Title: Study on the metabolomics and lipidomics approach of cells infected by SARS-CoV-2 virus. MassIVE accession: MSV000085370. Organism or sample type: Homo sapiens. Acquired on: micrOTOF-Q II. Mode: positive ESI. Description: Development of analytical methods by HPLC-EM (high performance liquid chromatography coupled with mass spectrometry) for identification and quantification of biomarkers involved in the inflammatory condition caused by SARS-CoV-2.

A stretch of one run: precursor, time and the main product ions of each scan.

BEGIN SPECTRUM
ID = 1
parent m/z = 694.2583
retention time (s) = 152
402.1649  11
360.1715  6
359.1906  16
358.1780  100
315.0772  5
122.0941  2
102.0829  2
102.0355  2
END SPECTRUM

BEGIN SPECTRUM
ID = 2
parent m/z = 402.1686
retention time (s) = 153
359.1778  19
358.1808  100
126.0374  38
122.0837  29
121.0631  17
114.0330  31
111.0256  21
106.0624  16
102.0358  62
100.0178  21
99.0209  27
96.0746  71
94.0604  28
93.0504  24
END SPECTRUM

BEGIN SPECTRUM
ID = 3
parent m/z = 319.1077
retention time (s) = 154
317.0591  96
285.0988  27
274.0477  24
254.1308  27
143.1161  27
122.0642  37
114.0295  100
110.0712  34
103.0457  25
102.0372  43
100.0215  84
99.0255  48
96.0388  30
94.0625  48
END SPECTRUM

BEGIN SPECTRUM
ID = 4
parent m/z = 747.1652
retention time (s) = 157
747.1706  32
706.2175  5
705.1812  4
704.1777  12
703.1750  33
403.2137  5
402.1509  5
360.1978  9
359.1837  19
358.3013  4
358.1760  100
315.0695  6
126.0408  4
96.0768  10
END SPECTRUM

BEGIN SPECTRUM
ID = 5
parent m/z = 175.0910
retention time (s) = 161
105.6635  8
103.0581  41
102.6824  9
102.0348  100
END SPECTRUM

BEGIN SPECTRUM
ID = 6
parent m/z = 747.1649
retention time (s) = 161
747.1548  15
705.1865  4
704.1725  11
703.1750  22
701.1876  4
402.1757  7
360.1948  3
359.1846  23
358.1783  100
340.1625  2
285.1174  3
122.0831  3
102.0378  12
96.0736  4
END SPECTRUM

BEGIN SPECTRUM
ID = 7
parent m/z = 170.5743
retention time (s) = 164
102.0289  48
97.0174  28
95.0039  100
END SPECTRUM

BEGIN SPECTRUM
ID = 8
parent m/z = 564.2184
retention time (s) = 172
522.2266  9
521.2318  21
520.2324  100
382.1447  7
359.1891  4
358.1729  19
303.1217  10
302.1230  29
285.1201  4
284.1120  28
122.0649  6
102.0319  9
100.0162  6
94.0595  6
END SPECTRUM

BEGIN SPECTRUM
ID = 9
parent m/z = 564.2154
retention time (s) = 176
522.2428  9
521.2304  22
520.2306  100
502.2227  9
382.1453  8
359.1791  11
358.1803  8
302.1217  25
284.1103  23
266.0976  5
122.0581  7
121.0526  4
102.0337  11
100.0147  4
END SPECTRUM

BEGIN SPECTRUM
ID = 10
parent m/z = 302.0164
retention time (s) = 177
286.0501  49
284.0403  67
283.8317  36
261.8838  47
259.0545  91
185.8522  78
142.0593  18
126.0005  29
110.0269  100
109.0782  100
107.0726  78
104.0291  76
97.0266  96
END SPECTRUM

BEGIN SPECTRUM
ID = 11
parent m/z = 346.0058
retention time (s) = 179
303.0252  27
302.0226  100
300.0167  14
258.0312  45
256.0373  11
199.0418  9
145.9986  10
130.0158  10
115.9706  15
112.0946  65
111.0970  15
105.0342  9
98.0854  11
97.0735  62
END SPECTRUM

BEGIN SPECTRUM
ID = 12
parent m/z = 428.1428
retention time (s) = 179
411.1275  18
410.1451  15
384.1655  39
382.1420  23
367.0784  19
366.0921  25
365.0827  100
337.0773  17
289.0494  27
288.0546  85
140.0166  37
118.0663  16
114.0335  37
113.0188  31
END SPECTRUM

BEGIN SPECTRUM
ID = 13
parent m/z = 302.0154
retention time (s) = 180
286.0782  36
285.1018  58
197.1055  70
161.0536  58
111.0851  100
109.0726  100
95.0428  78
85.0222  74
END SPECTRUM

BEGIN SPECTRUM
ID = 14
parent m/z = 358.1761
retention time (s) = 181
341.3304  49
317.0688  49
315.0790  46
291.0910  100
286.3065  57
155.0485  66
134.0582  57
122.0939  57
121.0443  59
113.0206  75
110.0585  74
108.0569  67
96.0743  66
94.0681  79
END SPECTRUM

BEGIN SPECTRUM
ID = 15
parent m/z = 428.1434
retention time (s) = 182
428.1450  100
410.1538  7
384.1624  11
366.0782  6
365.0812  45
298.1173  4
289.0528  9
288.0558  34
270.0397  11
140.0170  5
132.0727  5
114.0317  5
112.0172  6
100.0178  4
END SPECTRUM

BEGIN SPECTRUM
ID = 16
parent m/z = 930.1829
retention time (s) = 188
725.1521  19
676.0067  40
641.1108  64
640.1016  81
639.0973  67
507.1830  32
401.1565  35
347.0314  32
331.0524  37
308.1863  22
294.0891  100
293.1354  58
271.1010  21
209.2214  26
END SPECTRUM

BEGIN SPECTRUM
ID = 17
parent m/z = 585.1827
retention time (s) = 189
521.2272  2
520.2372  3
438.9746  2
424.0748  2
350.1685  2
295.1093  2
294.0990  15
293.0982  100
292.9225  3
284.1329  3
132.0582  16
120.0335  3
114.0476  6
102.0513  4
END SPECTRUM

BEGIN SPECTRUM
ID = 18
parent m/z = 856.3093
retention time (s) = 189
641.1553  14
603.0046  5
565.4430  14
565.2163  7
537.5920  7
523.2227  15
522.2381  31
521.2231  100
520.2220  56
517.9153  7
469.1808  19
360.1362  7
122.0527  15
102.0317  16
END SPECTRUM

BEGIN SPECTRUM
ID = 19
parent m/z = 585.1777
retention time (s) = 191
542.2111  4
520.2395  4
346.0372  2
342.0133  3
295.7207  3
295.1057  3
294.3581  2
294.1025  19
293.0970  100
292.9260  4
143.0818  3
132.0648  22
114.0533  5
END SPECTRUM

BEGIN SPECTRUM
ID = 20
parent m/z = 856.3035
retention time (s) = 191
566.2218  14
564.2151  13
523.2315  18
522.2310  33
521.2349  100
520.2473  21
365.1403  12
326.0464  19
317.9318  36
316.0688  20
315.0729  14
287.0661  14
266.0995  12
124.0554  15
END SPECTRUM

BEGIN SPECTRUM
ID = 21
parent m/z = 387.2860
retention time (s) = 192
387.2833  100
375.8628  13
371.2061  14
346.0022  10
341.9756  5
289.2106  9
287.0987  12
283.0424  14
276.0056  10
271.2291  8
198.0919  12
109.0623  30
108.9151  5
97.0603  29
END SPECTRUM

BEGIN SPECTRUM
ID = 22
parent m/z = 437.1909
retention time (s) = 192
437.1903  100
378.2173  7
378.1137  9
352.0083  3
350.1523  6
332.1090  8
293.0959  8
288.1853  9
239.0389  2
130.0324  10
101.0510  16
78.0030  5
END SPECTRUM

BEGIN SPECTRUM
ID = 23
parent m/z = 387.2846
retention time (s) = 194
385.3422  39
370.2841  56
355.0116  39
337.0102  33
308.0637  67
307.0020  42
289.2119  53
273.1729  48
272.8198  15
271.2086  70
136.1641  17
109.0564  97
101.0482  76
97.0600  100
END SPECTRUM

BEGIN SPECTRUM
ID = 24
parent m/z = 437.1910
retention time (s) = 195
437.1945  100
434.4664  3
429.4427  5
391.1778  4
295.1619  8
294.1097  6
289.0790  4
223.1912  3
END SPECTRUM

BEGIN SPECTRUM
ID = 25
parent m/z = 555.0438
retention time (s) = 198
511.9910  20
456.0764  21
440.1217  21
396.0345  69
368.0602  62
364.8945  24
324.0599  100
308.0444  26
293.0604  37
277.0356  39
261.9508  20
127.0438  19
125.0150  27
112.0209  32
END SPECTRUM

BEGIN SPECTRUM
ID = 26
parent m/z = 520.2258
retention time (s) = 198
520.2329  100
504.2460  31
373.9533  29
358.1632  40
345.9952  46
342.0115  37
302.1371  51
302.0199  52
295.1932  39
293.0874  42
266.0911  32
170.1795  55
111.0888  48
94.0598  42
END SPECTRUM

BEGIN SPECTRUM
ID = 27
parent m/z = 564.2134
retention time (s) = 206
521.2585  11
520.2341  79
360.1752  11
359.1892  14
358.1779  100
350.1715  12
319.1030  7
302.1235  16
293.0972  10
285.1122  9
284.1093  25
122.0759  11
102.0282  17
96.0757  7
END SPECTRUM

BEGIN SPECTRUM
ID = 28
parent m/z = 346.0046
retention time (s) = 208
303.0180  16
302.0114  100
299.9978  9
260.0255  11
258.0252  20
130.9553  13
115.9819  11
113.1027  13
113.0089  9
112.0983  91
111.0979  24
99.0805  9
97.0731  32
84.9517  9
END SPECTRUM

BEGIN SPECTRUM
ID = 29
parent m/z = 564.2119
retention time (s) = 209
521.2328  21
520.2341  51
502.2631  6
382.1402  6
360.1699  6
359.2087  10
358.1732  100
302.1202  21
284.1079  13
266.0912  6
175.0897  7
122.1002  6
116.0437  8
95.0610  5
END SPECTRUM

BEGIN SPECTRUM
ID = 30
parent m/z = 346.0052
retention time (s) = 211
346.0091  16
303.0342  11
302.0173  100
258.0285  31
126.9809  6
113.9591  12
112.0966  64
111.0889  5
99.9450  6
99.0942  8
98.0777  14
97.9804  8
97.0727  22
93.0644  5
END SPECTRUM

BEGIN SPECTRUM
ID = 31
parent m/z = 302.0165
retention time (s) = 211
285.0611  41
112.0913  43
103.9212  21
102.0894  100
97.0838  56
END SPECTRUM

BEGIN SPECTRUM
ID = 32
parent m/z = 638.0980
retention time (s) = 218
347.0195  8
345.9991  3
345.0197  3
295.0996  4
294.0959  16
293.0952  100
160.0639  3
132.0641  13
115.0715  2
114.0568  10
END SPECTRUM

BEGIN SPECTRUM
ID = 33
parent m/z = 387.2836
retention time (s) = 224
387.2868  100
385.3352  10
353.0186  15
272.2846  17
272.2103  12
271.2043  14
129.0469  12
123.0760  16
121.0579  12
116.9786  10
109.0864  11
105.0612  11
97.0654  13
93.0672  10
END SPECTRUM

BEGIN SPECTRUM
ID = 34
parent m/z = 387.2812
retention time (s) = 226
387.2870  100
311.9211  6
275.1554  10
271.2019  24
258.0417  12
255.1686  10
253.1931  11
147.0722  10
109.0655  34
105.0866  8
97.0627  27
95.0778  16
93.0704  13
91.0514  13
END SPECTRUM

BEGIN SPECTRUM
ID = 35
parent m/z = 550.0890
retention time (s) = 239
349.0162  16
348.0164  19
347.0102  37
346.0084  100
345.2969  12
343.8068  13
341.9963  9
302.0262  28
301.8355  9
300.0134  22
257.8555  11
146.0573  67
118.0594  17
113.1001  49
END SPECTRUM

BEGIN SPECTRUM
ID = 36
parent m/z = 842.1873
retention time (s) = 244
648.0931  12
639.0878  31
545.9012  13
349.0406  12
347.0063  23
303.0288  10
295.1021  15
294.1029  35
293.1022  100
292.9965  11
287.0455  10
201.9334  10
132.0570  15
107.0524  11
END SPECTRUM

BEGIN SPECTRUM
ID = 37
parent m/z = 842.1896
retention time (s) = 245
744.9409  15
739.0146  13
648.1135  16
639.0945  16
638.1054  28
632.9353  14
603.3856  26
567.9908  16
548.1138  12
425.0458  13
412.9811  14
351.0106  19
315.0711  14
293.1037  100
END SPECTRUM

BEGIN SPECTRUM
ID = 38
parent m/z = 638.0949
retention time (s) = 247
501.4998  2
349.0482  3
348.0109  3
347.0234  14
346.0089  3
316.0773  3
295.0906  4
294.0962  18
293.0972  100
132.0635  21
115.0506  3
END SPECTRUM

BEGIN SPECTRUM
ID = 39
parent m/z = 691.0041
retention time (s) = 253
646.9957  100
606.0035  31
604.0605  59
603.0233  68
549.0353  34
545.0389  32
416.0449  30
384.9908  35
358.1735  47
347.0008  38
303.0079  31
302.0105  32
293.1015  29
113.0993  63
END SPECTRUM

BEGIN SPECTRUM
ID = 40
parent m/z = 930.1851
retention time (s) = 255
725.8171  4
641.0939  8
640.0904  16
639.0771  30
638.1502  14
349.0020  21
294.8559  13
294.1067  100
293.0891  31
292.7707  9
277.3203  7
END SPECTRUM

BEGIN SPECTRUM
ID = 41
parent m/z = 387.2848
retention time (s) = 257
369.3008  34
337.0102  43
311.0221  14
289.2908  43
280.3064  49
271.2156  24
262.1678  21
261.0321  53
255.3072  14
128.0564  52
109.0620  100
105.0656  43
98.0679  46
97.0572  44
END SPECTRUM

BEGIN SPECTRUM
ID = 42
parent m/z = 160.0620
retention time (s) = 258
114.0522  100
END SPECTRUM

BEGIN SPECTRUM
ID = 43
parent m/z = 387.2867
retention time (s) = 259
331.2360  21
302.0184  26
290.2356  23
289.3041  12
289.2127  24
275.1078  19
274.9631  27
256.1848  23
133.0911  28
119.0852  61
109.0622  66
103.0564  26
102.9045  12
97.0560  100
END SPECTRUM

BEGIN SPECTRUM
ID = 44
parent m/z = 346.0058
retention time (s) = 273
344.0013  8
303.0218  20
302.0211  100
258.0347  16
151.0152  7
148.9720  7
115.9713  15
114.9635  14
112.0992  69
111.0899  47
103.9428  7
99.0872  7
97.0689  28
95.0571  12
END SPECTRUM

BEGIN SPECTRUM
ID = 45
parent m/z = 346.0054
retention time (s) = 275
346.0037  26
304.0029  9
303.0183  33
302.0181  100
300.0285  11
258.0280  45
138.0173  10
133.9783  11
131.9831  9
116.9779  13
112.0949  94
111.1011  10
102.0512  11
99.0887  27
END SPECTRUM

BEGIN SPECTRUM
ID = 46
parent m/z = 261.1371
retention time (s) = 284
261.1340  100
145.0753  8
137.0523  9
136.1008  2
129.9739  6
127.0421  8
104.0415  9
102.0516  20
99.0114  9
END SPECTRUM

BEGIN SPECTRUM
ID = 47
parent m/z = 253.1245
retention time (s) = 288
151.9843  6
131.0717  7
121.0872  15
119.0724  7
108.0745  8
107.0639  5
105.0365  13
103.0346  100
102.9544  3
87.0331  11
END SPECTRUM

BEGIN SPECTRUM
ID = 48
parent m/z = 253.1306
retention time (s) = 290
154.0704  4
147.0605  4
133.0826  27
131.0712  8
124.0785  3
121.0910  4
107.0656  5
105.0841  2
104.0432  12
103.0364  100
101.0621  6
89.0522  4
END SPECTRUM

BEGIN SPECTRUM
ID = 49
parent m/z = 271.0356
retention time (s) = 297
253.1228  4
147.0818  2
133.0832  17
131.0806  4
121.0816  20
119.0710  3
104.0408  7
103.0371  100
END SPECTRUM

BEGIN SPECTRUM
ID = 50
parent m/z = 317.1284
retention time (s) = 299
315.0758  100
314.1971  4
294.0904  8
277.0640  4
267.1277  4
246.0815  4
146.0607  6
122.0580  8
119.0705  4
109.0255  4
101.0742  4
99.0161  3
94.0599  5
93.0500  5
END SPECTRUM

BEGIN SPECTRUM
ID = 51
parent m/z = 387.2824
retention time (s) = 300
385.1566  100
355.0265  31
352.1824  28
346.0018  39
308.1220  37
271.2028  41
268.9607  39
176.9976  28
137.0771  39
129.0662  54
123.0667  39
109.0664  44
107.0666  32
97.0618  28
END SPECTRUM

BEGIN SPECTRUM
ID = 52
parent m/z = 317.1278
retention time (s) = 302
315.0811  100
294.0928  13
287.1198  4
275.0472  14
257.0764  6
135.0189  4
122.0570  7
118.0655  5
111.0047  5
102.0352  5
101.0510  4
100.0153  7
99.0933  4
99.0238  6
END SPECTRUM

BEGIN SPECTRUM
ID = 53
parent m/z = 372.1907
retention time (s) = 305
372.1951  100
311.0141  23
293.0185  17
273.1623  18
133.0818  19
113.0139  18
112.0739  21
111.0174  21
109.0565  26
108.0584  36
102.0495  27
100.0219  29
98.0022  22
94.0559  24
END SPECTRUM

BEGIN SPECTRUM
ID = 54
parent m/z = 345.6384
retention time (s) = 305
303.0101  11
302.0214  100
259.0405  9
258.0255  8
241.0092  6
158.0151  12
113.0998  6
112.0971  35
111.0884  20
105.0603  7
102.0351  10
99.0853  8
97.0727  36
95.0597  7
END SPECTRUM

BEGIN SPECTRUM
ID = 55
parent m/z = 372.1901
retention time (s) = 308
175.0936  62
154.0873  100
146.0531  47
126.0322  56
122.0646  51
121.0844  58
116.0463  26
114.0367  45
111.0319  31
108.0750  50
102.0383  56
96.0785  38
94.0631  94
93.0583  38
END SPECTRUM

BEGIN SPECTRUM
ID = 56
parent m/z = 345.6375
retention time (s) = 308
329.1859  10
324.1406  9
302.0205  100
301.0245  13
258.0227  28
230.0319  10
133.9855  9
112.0971  47
111.0824  32
110.1119  12
107.9901  10
99.9820  20
99.0861  26
97.0691  17
END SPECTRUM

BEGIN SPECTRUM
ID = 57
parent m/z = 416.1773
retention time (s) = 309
373.1934  18
372.1941  75
154.0878  29
126.0333  40
122.0574  57
121.0586  26
119.0702  19
114.0323  20
112.0170  18
102.0367  63
100.0183  19
99.0187  10
94.0595  100
93.0526  14
END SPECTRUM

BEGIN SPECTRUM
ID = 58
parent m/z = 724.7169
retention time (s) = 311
668.0975  5
446.0670  5
443.0449  6
384.1556  7
373.1971  6
372.1922  16
286.0682  6
269.0377  6
154.0794  5
144.1082  23
118.0820  22
101.0916  8
100.0822  100
97.0264  5
END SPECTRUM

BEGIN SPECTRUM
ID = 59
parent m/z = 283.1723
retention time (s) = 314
281.1208  5
263.2663  3
247.9085  2
221.1486  5
147.0680  3
134.0846  7
133.0817  14
119.0662  15
111.0323  2
104.0550  5
103.0354  100
89.0662  6
END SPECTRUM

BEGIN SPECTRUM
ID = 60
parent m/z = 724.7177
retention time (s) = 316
469.0352  7
443.0426  8
406.1267  6
384.1579  24
372.1997  6
340.1575  12
329.0808  15
315.0745  19
303.0987  10
144.1011  9
127.0445  6
122.0822  5
118.0811  26
100.0967  100
END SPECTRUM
